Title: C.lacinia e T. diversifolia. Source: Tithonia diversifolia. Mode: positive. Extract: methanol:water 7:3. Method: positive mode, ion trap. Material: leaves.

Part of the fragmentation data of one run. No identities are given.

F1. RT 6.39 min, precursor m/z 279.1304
idx	mass/charge	Abundance
1	149.113	100
2	201.171	11
3	204.847	10
4	205.144	33
5	215.131	10
6	219.144	75
7	223.148	12
8	243.115	6

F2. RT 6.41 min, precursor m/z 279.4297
idx	mass/charge	Abundance
1	149.113	88
2	201.112	29
3	205.148	40
4	219.117	100
5	261.142	4

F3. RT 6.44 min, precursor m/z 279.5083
idx	mass/charge	Abundance
1	149.119	92
2	201.145	8
3	205.130	54
4	219.155	100
5	220.148	3
6	243.086	5
7	261.240	9

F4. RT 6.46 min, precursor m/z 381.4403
idx	mass/charge	Abundance
1	111.140	5
2	145.168	5
3	149.117	7
4	155.159	7
5	157.192	7
6	159.185	5
7	161.207	11
8	163.099	22
9	169.158	14
10	171.199	6
11	172.148	4
12	173.152	11
13	179.128	5
14	181.196	39
15	187.230	20
16	189.150	8
17	193.198	6
18	197.201	37
19	199.126	21
20	200.200	7
21	201.170	21
22	215.190	48
23	217.207	19
24	225.149	33
25	229.247	13
26	243.161	100
27	247.033	6
28	247.256	6
29	248.773	5
30	257.152	5
31	261.209	84
32	275.151	40
33	279.246	11
34	293.227	11
35	345.276	4
36	363.200	6

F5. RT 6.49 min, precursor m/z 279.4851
idx	mass/charge	Abundance
1	149.100	59
2	201.089	26
3	205.124	36
4	219.098	100
5	223.169	5

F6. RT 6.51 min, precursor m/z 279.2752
idx	mass/charge	Abundance
1	149.149	97
2	165.180	3
3	167.180	4
4	191.179	4
5	201.139	41
6	205.132	71
7	219.113	100
8	233.256	3

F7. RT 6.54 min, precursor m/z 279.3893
idx	mass/charge	Abundance
1	149.153	80
2	197.249	6
3	201.105	21
4	205.058	35
5	219.122	100
6	235.086	5
7	243.168	5
8	261.322	9

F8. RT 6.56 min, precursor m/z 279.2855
idx	mass/charge	Abundance
1	149.139	94
2	167.119	7
3	172.992	5
4	201.087	21
5	205.149	48
6	215.197	5
7	219.136	100
8	223.023	4
9	243.216	8
10	261.210	8

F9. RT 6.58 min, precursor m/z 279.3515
idx	mass/charge	Abundance
1	149.132	43
2	201.185	10
3	205.130	24
4	219.132	100
5	243.207	4
6	261.248	3

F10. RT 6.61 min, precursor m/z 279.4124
idx	mass/charge	Abundance
1	149.141	47
2	201.206	12
3	205.142	27
4	215.209	5
5	219.121	100
6	223.061	3
7	242.961	3

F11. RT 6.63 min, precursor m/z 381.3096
idx	mass/charge	Abundance
1	117.138	7
2	145.085	4
3	155.056	3
4	161.115	5
5	163.146	10
6	165.183	5
7	168.985	4
8	171.104	6
9	173.188	7
10	179.202	7
11	181.170	19
12	183.067	7
13	184.122	4
14	187.180	15
15	197.170	52
16	199.106	14
17	201.151	21
18	205.222	7
19	215.201	44
20	217.136	7
21	225.150	21
22	227.211	3
23	229.177	3
24	233.132	7
25	243.162	100
26	247.234	10
27	257.202	5
28	261.187	40
29	275.201	41
30	279.173	4
31	293.134	6
32	293.341	4
33	311.148	4

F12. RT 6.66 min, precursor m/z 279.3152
idx	mass/charge	Abundance
1	149.135	86
2	201.139	8
3	205.117	67
4	219.118	100
5	261.267	12

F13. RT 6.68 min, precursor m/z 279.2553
idx	mass/charge	Abundance
1	149.133	100
2	167.176	12
3	191.037	7
4	201.128	41
5	203.117	5
6	204.211	7
7	205.091	48
8	205.244	12
9	219.163	88
10	243.023	7
11	250.180	4
12	261.041	7

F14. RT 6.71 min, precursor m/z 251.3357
idx	mass/charge	Abundance
1	145.185	6
2	155.154	4
3	159.184	7
4	173.217	8
5	187.217	11
6	197.233	3
7	200.212	5
8	233.219	100

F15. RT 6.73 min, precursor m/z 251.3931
idx	mass/charge	Abundance
1	147.187	3
2	173.136	4
3	182.184	5
4	233.255	100

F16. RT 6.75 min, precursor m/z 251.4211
idx	mass/charge	Abundance
1	145.164	16
2	169.135	4
3	173.152	8
4	233.236	100

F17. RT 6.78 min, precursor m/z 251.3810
idx	mass/charge	Abundance
1	117.068	5
2	157.188	5
3	171.179	6
4	215.266	5
5	233.214	100

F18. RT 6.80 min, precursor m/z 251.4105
idx	mass/charge	Abundance
1	155.184	4
2	159.174	14
3	169.179	5
4	173.168	6
5	187.206	13
6	197.216	4
7	215.183	5
8	233.225	100

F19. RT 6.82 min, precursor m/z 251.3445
idx	mass/charge	Abundance
1	145.151	6
2	159.204	20
3	173.137	4
4	187.240	8
5	233.222	100

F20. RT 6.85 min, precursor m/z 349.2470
idx	mass/charge	Abundance
1	123.159	14
2	131.154	48
3	141.184	54
4	144.141	14
5	145.169	22
6	157.187	18
7	159.154	100
8	167.194	10
9	169.163	38
10	183.161	60
11	187.206	63
12	195.170	15
13	197.238	17
14	199.111	12
15	201.133	41
16	203.159	10
17	205.109	63
18	207.096	11
19	209.210	13
20	211.179	21
21	215.162	32
22	223.164	21
23	225.169	35
24	229.185	33
25	231.114	13
26	237.135	18
27	241.148	30
28	243.227	50
29	259.203	17
30	261.150	26
31	267.150	34
32	277.117	10
33	279.250	21
34	285.177	18
35	313.175	22
36	331.141	42

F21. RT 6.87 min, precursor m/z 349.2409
idx	mass/charge	Abundance
1	129.125	13
2	141.171	34
3	144.093	12
4	155.176	17
5	157.121	23
6	159.195	71
7	167.189	18
8	169.153	48
9	171.124	30
10	181.061	17
11	183.210	49
12	187.158	86
13	197.172	53
14	199.236	18
15	201.157	16
16	203.163	14
17	205.186	100
18	213.101	18
19	215.183	39
20	225.137	55
21	229.146	30
22	233.183	12
23	239.135	15
24	241.147	10
25	242.975	13
26	243.278	25
27	255.106	33
28	259.165	19
29	261.204	19
30	267.190	13
31	279.258	15
32	285.211	15
33	295.055	10
34	301.124	16
35	313.140	13
36	331.211	19

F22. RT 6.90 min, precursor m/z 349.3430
idx	mass/charge	Abundance
1	115.146	43
2	141.163	48
3	145.154	62
4	155.121	26
5	159.131	70
6	169.195	38
7	171.215	35
8	183.117	57
9	187.141	89
10	193.210	16
11	195.152	16
12	197.187	50
13	199.225	21
14	205.179	100
15	207.035	17
16	213.163	26
17	215.187	57
18	217.121	14
19	223.146	43
20	225.184	14
21	229.172	23
22	233.179	13
23	241.098	24
24	243.186	70
25	249.155	12
26	253.172	25
27	259.130	13
28	261.108	26
29	267.226	20
30	271.282	13
31	279.199	23
32	283.325	14
33	285.217	18
34	295.126	13
35	313.122	24
36	331.210	28

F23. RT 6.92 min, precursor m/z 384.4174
idx	mass/charge	Abundance
1	128.145	15
2	141.163	97
3	144.169	23
4	145.064	16
5	147.169	12
6	149.184	14
7	153.095	12
8	157.158	10
9	159.162	75
10	169.123	40
11	183.133	31
12	187.151	100
13	191.242	12
14	199.128	22
15	205.163	71
16	207.138	25
17	211.107	20
18	213.216	12
19	221.192	12
20	223.148	11
21	225.182	36
22	227.221	24
23	229.066	14
24	231.179	11
25	234.183	11
26	237.150	17
27	241.121	23
28	243.170	11
29	249.164	17
30	261.244	16
31	285.171	22
32	313.148	16
33	321.212	12
34	322.338	16
35	331.052	20
36	349.175	98

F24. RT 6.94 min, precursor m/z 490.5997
idx	mass/charge	Abundance
1	158.145	6
2	356.242	59
3	384.219	9
4	402.253	62
5	408.148	3
6	454.287	59
7	455.241	6
8	472.299	100
9	473.308	5

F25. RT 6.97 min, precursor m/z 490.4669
idx	mass/charge	Abundance
1	297.144	4
2	356.220	42
3	395.242	4
4	402.239	54
5	454.255	60
6	472.297	100

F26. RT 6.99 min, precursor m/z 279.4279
idx	mass/charge	Abundance
1	149.109	70
2	151.191	10
3	177.148	4
4	187.180	5
5	201.107	31
6	205.163	52
7	218.180	3
8	219.133	100
9	223.163	7
10	261.242	4

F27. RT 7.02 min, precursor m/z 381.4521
idx	mass/charge	Abundance
1	119.148	4
2	135.148	4
3	143.175	4
4	149.130	11
5	151.179	6
6	161.181	6
7	163.176	10
8	165.159	4
9	169.144	9
10	179.166	7
11	181.176	32
12	187.151	5
13	191.227	5
14	193.188	8
15	197.138	37
16	199.165	5
17	201.201	25
18	205.179	14
19	215.204	43
20	217.233	4
21	221.265	6
22	225.181	30
23	231.158	7
24	233.151	6
25	243.145	75
26	247.268	7
27	257.127	5
28	261.176	100
29	275.156	31
30	275.330	9
31	279.234	12
32	293.269	11
33	294.273	4
34	331.242	4
35	349.242	3
36	363.178	8

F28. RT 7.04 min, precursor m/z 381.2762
idx	mass/charge	Abundance
1	143.176	8
2	149.186	13
3	154.169	6
4	161.127	13
5	163.202	12
6	165.046	9
7	166.086	6
8	169.208	19
9	171.205	10
10	173.159	9
11	179.160	13
12	181.166	69
13	183.119	8
14	184.211	6
15	185.086	7
16	187.169	7
17	197.222	43
18	199.210	36
19	200.061	8
20	201.196	52
21	207.195	8
22	215.171	98
23	217.170	12
24	225.178	49
25	229.114	12
26	231.262	6
27	233.189	6
28	243.175	100
29	247.152	8
30	257.199	14
31	261.197	95
32	275.182	54
33	279.294	6
34	293.233	13
35	296.179	7
36	331.225	14

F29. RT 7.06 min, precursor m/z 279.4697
idx	mass/charge	Abundance
1	149.099	82
2	163.086	4
3	189.211	5
4	201.137	9
5	203.149	5
6	205.143	41
7	215.101	5
8	219.145	100
9	223.159	10
10	233.211	3
11	247.273	3
12	251.219	3
13	261.222	10
14	262.273	4

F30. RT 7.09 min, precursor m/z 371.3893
idx	mass/charge	Abundance
1	129.164	100
2	147.132	49
3	189.180	6
4	241.241	49
5	246.148	7
6	259.244	39
7	275.054	3
8	282.179	7
9	285.211	8
10	307.148	4
11	325.210	8
12	327.258	15
13	335.226	9
14	353.162	13
15	355.128	10
